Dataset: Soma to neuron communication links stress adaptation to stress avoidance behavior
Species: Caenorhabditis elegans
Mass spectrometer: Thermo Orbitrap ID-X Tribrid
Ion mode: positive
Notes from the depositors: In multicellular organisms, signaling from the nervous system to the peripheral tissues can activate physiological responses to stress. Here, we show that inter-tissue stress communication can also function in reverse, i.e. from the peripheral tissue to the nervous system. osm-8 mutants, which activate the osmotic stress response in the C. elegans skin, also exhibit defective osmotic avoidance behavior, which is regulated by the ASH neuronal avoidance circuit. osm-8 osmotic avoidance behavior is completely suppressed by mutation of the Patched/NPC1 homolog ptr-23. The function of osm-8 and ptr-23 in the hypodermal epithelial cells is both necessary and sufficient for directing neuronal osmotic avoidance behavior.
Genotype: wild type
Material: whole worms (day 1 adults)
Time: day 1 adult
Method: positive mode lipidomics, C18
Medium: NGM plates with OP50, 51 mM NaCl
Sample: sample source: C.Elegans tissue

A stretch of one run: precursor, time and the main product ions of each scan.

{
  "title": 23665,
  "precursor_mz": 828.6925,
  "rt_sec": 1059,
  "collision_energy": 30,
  "data": {"184.0733": 368, "238.2533": 289, "250.2527": 999, "268.2641": 148, "595.4922": 99, "618.6143": 116, "630.6183": 170, "648.6310": 111, "684.7063": 96, "740.3458": 113}
}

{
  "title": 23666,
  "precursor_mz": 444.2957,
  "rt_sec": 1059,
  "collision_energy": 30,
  "data": {"59.0605": 343, "88.1120": 999, "102.1277": 460, "219.9100": 368, "238.0754": 370, "333.2224": 385}
}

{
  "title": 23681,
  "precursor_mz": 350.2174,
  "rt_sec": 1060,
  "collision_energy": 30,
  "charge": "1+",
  "data": {"51.4046": 827, "60.3446": 926, "78.1054": 818, "84.2078": 999, "130.8092": 885, "165.4475": 909, "188.6275": 984, "192.0033": 880}
}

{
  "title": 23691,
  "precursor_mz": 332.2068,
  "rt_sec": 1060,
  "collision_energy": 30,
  "data": {"88.1116": 999, "151.7290": 687}
}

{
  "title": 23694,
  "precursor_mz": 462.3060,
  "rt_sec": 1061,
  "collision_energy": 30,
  "data": {"80.0854": 326, "88.1121": 999, "97.0650": 358, "102.1276": 884, "141.1339": 280, "289.9200": 297, "380.3874": 476, "420.7864": 285}
}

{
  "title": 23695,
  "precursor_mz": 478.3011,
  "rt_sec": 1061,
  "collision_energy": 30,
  "data": {"88.1119": 999, "106.2723": 31}
}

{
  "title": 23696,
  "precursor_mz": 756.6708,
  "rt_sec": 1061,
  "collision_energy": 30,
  "data": {"88.1117": 342, "113.0596": 999, "173.0809": 354, "184.0744": 385, "365.3047": 255}
}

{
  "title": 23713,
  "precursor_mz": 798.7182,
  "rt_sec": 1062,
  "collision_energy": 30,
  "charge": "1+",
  "data": {"88.1119": 999, "184.0737": 100, "238.2538": 94, "250.2529": 881, "251.2566": 37, "268.2639": 101, "600.6046": 54, "618.6174": 106}
}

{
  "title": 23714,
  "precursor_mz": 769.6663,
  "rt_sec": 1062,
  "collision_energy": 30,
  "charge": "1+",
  "data": {"164.0077": 641, "184.0741": 999, "323.5849": 549, "563.4576": 494}
}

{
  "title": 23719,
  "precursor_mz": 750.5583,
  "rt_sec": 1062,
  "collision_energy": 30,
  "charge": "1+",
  "data": {"88.1119": 999, "108.0055": 30, "158.0870": 31, "437.3265": 36}
}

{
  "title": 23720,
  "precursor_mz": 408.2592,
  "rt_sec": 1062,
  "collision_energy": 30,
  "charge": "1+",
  "data": {"88.1121": 999, "100.8596": 472, "113.0595": 527, "137.9289": 410, "259.0401": 474}
}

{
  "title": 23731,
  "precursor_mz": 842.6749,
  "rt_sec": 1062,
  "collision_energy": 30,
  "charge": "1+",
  "data": {"119.7434": 323, "133.8286": 338, "184.0737": 999, "197.4456": 346, "226.0321": 339}
}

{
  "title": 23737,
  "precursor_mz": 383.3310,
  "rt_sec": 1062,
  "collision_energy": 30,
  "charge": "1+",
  "data": {"57.5937": 178, "60.4729": 173, "69.5742": 164, "101.3802": 230, "107.7153": 185, "148.9655": 221, "378.0760": 191, "383.3319": 999}
}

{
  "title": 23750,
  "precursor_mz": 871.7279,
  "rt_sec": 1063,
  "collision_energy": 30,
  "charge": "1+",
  "data": {"684.7696": 934, "721.2240": 844, "852.7209": 999}
}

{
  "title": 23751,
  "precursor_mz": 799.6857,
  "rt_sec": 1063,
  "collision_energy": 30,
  "data": {"88.1120": 999, "113.0601": 122, "184.0740": 324, "250.2526": 901, "251.2556": 358, "268.2628": 110, "659.5989": 143}
}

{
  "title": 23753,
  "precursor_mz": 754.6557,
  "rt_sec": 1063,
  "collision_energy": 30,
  "data": {"81.1245": 906, "82.7983": 982, "90.7807": 808, "96.4246": 999, "184.3517": 797, "191.6793": 910, "279.1650": 775, "744.2134": 959}
}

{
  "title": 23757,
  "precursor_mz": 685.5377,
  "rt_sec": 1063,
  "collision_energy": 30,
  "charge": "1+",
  "data": {"81.0701": 473, "95.0854": 288, "109.1010": 290, "119.1524": 230, "135.1176": 260, "141.0268": 237, "163.1481": 406, "421.3387": 250, "561.4896": 297, "685.5449": 999}
}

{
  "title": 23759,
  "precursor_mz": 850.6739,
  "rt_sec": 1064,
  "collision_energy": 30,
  "data": {"123.1166": 13, "184.0729": 28, "266.7942": 12, "487.2436": 11, "709.6119": 18, "850.6730": 999}
}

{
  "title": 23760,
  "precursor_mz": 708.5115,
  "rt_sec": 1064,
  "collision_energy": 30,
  "data": {"82.0378": 119, "161.1859": 122, "302.9849": 158, "391.7988": 151, "495.2678": 930, "496.2716": 182, "516.8247": 139, "551.3291": 999, "607.3908": 874, "663.4537": 394, "685.2612": 143}
}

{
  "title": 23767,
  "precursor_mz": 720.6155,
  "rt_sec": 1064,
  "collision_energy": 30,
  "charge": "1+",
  "data": {"85.3785": 999, "134.3665": 887, "568.6440": 871}
}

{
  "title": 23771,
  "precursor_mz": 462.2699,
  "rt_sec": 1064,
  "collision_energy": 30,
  "data": {"88.1121": 999, "102.1275": 522, "179.9954": 262, "357.9507": 283}
}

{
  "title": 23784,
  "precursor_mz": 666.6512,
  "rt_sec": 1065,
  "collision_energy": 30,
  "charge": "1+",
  "data": {"82.0255": 178, "128.9165": 178, "225.0974": 189, "250.2527": 587, "268.2630": 189, "380.0453": 206, "381.3024": 999}
}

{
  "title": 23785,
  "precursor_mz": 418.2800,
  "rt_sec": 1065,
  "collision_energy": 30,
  "data": {"59.0607": 419, "74.0966": 421, "88.1122": 999, "102.1281": 403, "130.1377": 272, "168.0289": 337, "246.2847": 303, "397.3718": 339}
}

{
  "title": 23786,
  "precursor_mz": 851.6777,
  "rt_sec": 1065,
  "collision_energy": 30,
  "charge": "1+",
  "data": {"214.9010": 40, "317.7133": 37, "577.5421": 43, "811.3421": 40, "851.6774": 999}
}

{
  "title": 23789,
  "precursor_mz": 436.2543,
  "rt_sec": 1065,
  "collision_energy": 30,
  "data": {"71.0854": 250, "149.0235": 999, "167.0338": 260, "199.1528": 73}
}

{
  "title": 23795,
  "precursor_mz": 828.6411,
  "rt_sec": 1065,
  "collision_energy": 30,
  "data": {"184.0735": 71, "238.2531": 221, "250.2527": 999, "268.2631": 115, "398.4010": 47, "618.6180": 93, "630.6181": 320, "632.6351": 57, "648.6228": 108, "686.6144": 37, "687.6180": 107}
}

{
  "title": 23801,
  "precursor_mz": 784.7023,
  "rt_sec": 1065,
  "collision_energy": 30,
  "data": {"85.9808": 346, "184.0737": 999, "205.0505": 364, "445.8546": 471}
}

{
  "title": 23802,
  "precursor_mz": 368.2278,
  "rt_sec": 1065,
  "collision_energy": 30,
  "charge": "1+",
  "data": {"75.6357": 833, "85.6571": 942, "107.7056": 999, "249.5395": 954, "278.9030": 794, "366.0708": 896}
}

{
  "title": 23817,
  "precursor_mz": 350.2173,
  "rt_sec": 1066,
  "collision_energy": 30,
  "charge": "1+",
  "data": {"52.7291": 857, "75.3789": 783, "77.0441": 884, "78.1734": 997, "121.7231": 872, "159.6535": 999, "326.9667": 890}
}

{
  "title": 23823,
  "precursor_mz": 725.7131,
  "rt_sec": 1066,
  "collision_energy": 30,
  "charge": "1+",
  "data": {"88.1119": 999, "118.1222": 618, "224.8182": 39, "250.2539": 61}
}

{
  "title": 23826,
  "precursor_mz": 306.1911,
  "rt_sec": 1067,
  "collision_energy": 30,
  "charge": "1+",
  "data": {"65.5940": 999, "119.6792": 991}
}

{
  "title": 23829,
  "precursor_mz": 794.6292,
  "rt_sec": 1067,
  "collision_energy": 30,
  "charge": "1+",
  "data": {"121.1016": 514, "123.1174": 608, "132.1382": 646, "136.1627": 603, "183.9508": 593, "184.0734": 999, "250.2537": 966, "483.3641": 576}
}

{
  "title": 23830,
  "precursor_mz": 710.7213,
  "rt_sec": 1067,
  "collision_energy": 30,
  "data": {"102.1276": 999, "103.1310": 212, "164.9904": 47, "370.0362": 60, "430.7189": 50, "469.1458": 51}
}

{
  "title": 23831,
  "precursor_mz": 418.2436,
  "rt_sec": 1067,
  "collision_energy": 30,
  "data": {"81.9666": 319, "88.1121": 999, "184.0670": 330, "255.0181": 374, "390.2055": 374}
}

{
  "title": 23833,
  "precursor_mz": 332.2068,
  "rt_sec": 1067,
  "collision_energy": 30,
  "data": {"55.9218": 881, "67.9594": 803, "88.1123": 999, "172.8033": 742, "214.9880": 886, "215.0513": 773, "297.2172": 719}
}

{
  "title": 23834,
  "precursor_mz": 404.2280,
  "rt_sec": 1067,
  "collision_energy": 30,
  "data": {"74.8377": 313, "80.5360": 338, "88.1120": 999, "104.2659": 337, "214.4831": 341, "337.0400": 330}
}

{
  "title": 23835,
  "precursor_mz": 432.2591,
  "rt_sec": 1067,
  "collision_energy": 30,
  "data": {"88.1120": 999, "111.2534": 236, "128.1066": 242, "130.5775": 274}
}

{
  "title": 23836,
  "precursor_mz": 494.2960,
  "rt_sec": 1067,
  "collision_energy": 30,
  "data": {"65.0271": 949, "68.6986": 782, "81.7112": 999, "183.4689": 858, "354.5210": 898, "432.1303": 890}
}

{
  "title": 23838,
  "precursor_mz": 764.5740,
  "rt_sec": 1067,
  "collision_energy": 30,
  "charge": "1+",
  "data": {"102.1274": 999, "225.1180": 94, "482.0666": 94, "692.9517": 84}
}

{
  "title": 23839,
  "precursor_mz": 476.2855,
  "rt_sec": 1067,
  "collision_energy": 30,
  "data": {"59.0602": 693, "88.1119": 999, "135.1710": 572, "399.1280": 601, "406.6680": 609}
}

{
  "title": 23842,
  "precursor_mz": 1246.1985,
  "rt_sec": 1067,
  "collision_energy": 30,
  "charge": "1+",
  "data": {"238.2529": 160, "250.2527": 999, "251.2562": 34, "268.2621": 155, "572.5813": 45, "590.5859": 124, "602.5870": 85, "620.6036": 46}
}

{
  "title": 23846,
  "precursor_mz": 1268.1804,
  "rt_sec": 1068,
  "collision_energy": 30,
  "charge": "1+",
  "data": {"630.5794": 999, "630.7140": 36, "631.5790": 114, "660.5903": 810, "661.5948": 110}
}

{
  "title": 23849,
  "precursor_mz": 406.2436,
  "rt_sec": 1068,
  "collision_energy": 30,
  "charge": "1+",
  "data": {"51.9694": 300, "52.9727": 349, "59.0603": 341, "70.9975": 356, "88.1119": 999, "104.8793": 311, "110.0237": 314, "392.9827": 349}
}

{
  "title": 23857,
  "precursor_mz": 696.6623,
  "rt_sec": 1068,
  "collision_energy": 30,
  "data": {"88.1119": 999, "89.1154": 96, "250.2531": 54, "268.2646": 30}
}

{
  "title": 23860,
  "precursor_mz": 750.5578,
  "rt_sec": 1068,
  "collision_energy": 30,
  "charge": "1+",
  "data": {"88.1119": 999, "97.0656": 45, "231.0115": 36, "292.1001": 34}
}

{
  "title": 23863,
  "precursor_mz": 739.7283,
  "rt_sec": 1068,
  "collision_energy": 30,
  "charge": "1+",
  "data": {"102.1277": 999, "104.9915": 111, "132.1386": 447, "318.7925": 114, "601.9102": 112, "657.5408": 219, "699.8047": 114}
}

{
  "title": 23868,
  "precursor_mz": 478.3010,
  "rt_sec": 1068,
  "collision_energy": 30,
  "data": {"88.1119": 999, "322.9233": 33, "428.8418": 36}
}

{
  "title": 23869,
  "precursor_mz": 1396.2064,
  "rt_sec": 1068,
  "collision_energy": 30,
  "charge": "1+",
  "data": {"306.1569": 901, "402.8258": 999, "608.0221": 976, "609.6768": 959}
}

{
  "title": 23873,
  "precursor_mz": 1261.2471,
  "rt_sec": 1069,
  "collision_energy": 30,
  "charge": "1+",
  "data": {"134.9466": 802, "159.0237": 835, "187.9174": 826, "214.8129": 814, "534.6539": 859, "881.7178": 999, "1193.2422": 818}
}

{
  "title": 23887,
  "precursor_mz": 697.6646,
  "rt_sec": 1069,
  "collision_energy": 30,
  "data": {"79.3530": 87, "88.1120": 999, "89.1152": 170, "107.5491": 81, "113.7696": 83, "136.2542": 100, "250.2539": 170}
}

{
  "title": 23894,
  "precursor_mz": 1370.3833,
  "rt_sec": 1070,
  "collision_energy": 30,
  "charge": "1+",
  "data": {"153.8762": 571, "167.9581": 599, "199.1939": 539, "285.0086": 722, "355.0708": 999, "357.0690": 743, "361.0329": 582}
}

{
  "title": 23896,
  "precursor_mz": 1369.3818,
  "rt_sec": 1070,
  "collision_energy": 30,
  "data": {"149.0451": 376, "355.0693": 999, "356.0724": 461, "858.5027": 352, "1005.6161": 370, "1188.6498": 345}
}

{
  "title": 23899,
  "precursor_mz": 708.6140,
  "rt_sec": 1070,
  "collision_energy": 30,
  "data": {"102.1275": 284, "203.1408": 149, "218.7459": 149, "309.1821": 144, "439.2030": 198, "472.8402": 130, "495.2655": 999, "551.3244": 971, "607.3902": 956, "663.4530": 501}
}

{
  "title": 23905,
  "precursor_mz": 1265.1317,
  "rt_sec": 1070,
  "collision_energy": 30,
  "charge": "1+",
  "data": {"194.9175": 82, "305.8662": 84, "562.6850": 94, "630.5803": 999, "657.5441": 185, "814.6577": 83}
}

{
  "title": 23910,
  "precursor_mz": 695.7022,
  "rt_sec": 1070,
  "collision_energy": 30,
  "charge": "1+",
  "data": {"88.1120": 999, "250.2543": 42, "407.3095": 31}
}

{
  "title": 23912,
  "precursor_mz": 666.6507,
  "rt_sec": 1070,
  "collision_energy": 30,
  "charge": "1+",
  "data": {"95.0856": 871, "96.0266": 999, "116.8491": 795, "125.9262": 737}
}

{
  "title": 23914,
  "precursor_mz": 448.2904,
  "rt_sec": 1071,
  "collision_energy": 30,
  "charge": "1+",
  "data": {"68.6351": 129, "74.7837": 129, "79.5015": 127, "88.1118": 999, "102.1276": 140}
}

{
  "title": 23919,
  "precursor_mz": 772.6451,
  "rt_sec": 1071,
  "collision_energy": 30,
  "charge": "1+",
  "data": {"81.9472": 181, "102.1277": 431, "184.0730": 999, "199.9272": 197}
}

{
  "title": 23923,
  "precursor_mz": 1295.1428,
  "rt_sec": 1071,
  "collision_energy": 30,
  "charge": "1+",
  "data": {"317.6609": 106, "605.1744": 115, "660.5902": 999, "1051.6357": 117}
}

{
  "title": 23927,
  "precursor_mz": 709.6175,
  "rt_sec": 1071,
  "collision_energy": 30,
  "data": {"102.1275": 999, "236.8570": 154, "496.2637": 301, "552.3317": 268, "608.3997": 358}
}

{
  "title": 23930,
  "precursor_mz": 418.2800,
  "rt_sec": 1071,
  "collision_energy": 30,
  "data": {"52.9811": 410, "76.8939": 394, "84.9657": 336, "88.1120": 999, "97.9372": 337, "102.1272": 514, "121.9698": 339}
}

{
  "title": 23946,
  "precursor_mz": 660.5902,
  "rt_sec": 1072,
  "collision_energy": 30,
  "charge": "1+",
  "data": {"73.3993": 56, "88.1118": 34, "216.4921": 31, "316.9952": 27, "660.5936": 999}
}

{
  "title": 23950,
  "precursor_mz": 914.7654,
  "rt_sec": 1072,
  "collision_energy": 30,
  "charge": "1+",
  "data": {"225.7305": 999, "392.8616": 990, "673.7211": 995}
}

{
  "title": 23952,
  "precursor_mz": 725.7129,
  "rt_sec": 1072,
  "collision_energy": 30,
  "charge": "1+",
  "data": {"85.5363": 156, "88.1120": 999, "141.2790": 146, "163.3419": 175, "357.6011": 148, "599.5751": 184}
}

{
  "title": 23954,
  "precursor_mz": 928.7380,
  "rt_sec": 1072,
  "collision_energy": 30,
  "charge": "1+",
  "data": {"133.9662": 859, "240.8487": 999, "451.7158": 883, "493.8875": 874}
}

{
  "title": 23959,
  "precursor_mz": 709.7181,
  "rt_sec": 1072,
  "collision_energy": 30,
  "data": {"102.1270": 724, "204.9507": 387, "218.0938": 428, "495.2659": 409, "496.2704": 999, "552.3289": 815, "608.3964": 919}
}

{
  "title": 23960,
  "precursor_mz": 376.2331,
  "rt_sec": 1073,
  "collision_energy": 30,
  "data": {"53.1200": 326, "56.0404": 341, "86.2691": 383, "88.1120": 999, "139.3019": 388}
}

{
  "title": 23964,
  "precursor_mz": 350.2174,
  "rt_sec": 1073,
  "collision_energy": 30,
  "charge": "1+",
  "data": {"87.0696": 829, "98.8828": 840, "116.5885": 830, "185.0100": 999}
}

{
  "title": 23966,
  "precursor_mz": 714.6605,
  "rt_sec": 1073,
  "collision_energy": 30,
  "data": {"97.1009": 830, "111.1169": 999, "196.8988": 523, "268.2656": 854, "565.6479": 526, "652.6246": 675}
}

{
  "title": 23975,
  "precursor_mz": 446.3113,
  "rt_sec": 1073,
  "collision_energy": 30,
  "data": {"63.8860": 185, "67.0473": 175, "88.1115": 999, "102.1270": 198}
}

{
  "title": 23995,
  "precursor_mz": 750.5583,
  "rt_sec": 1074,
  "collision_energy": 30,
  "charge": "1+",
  "data": {"88.1119": 999}
}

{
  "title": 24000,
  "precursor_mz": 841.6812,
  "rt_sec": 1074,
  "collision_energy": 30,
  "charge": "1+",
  "data": {"98.5371": 346, "118.4048": 361, "184.0735": 999, "656.6117": 393}
}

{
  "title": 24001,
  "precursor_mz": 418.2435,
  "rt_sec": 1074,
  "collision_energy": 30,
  "data": {"59.0604": 374, "88.1121": 999, "102.1277": 371, "176.8296": 274}
}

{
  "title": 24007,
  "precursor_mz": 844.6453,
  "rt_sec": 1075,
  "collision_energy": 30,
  "data": {"184.0731": 999}
}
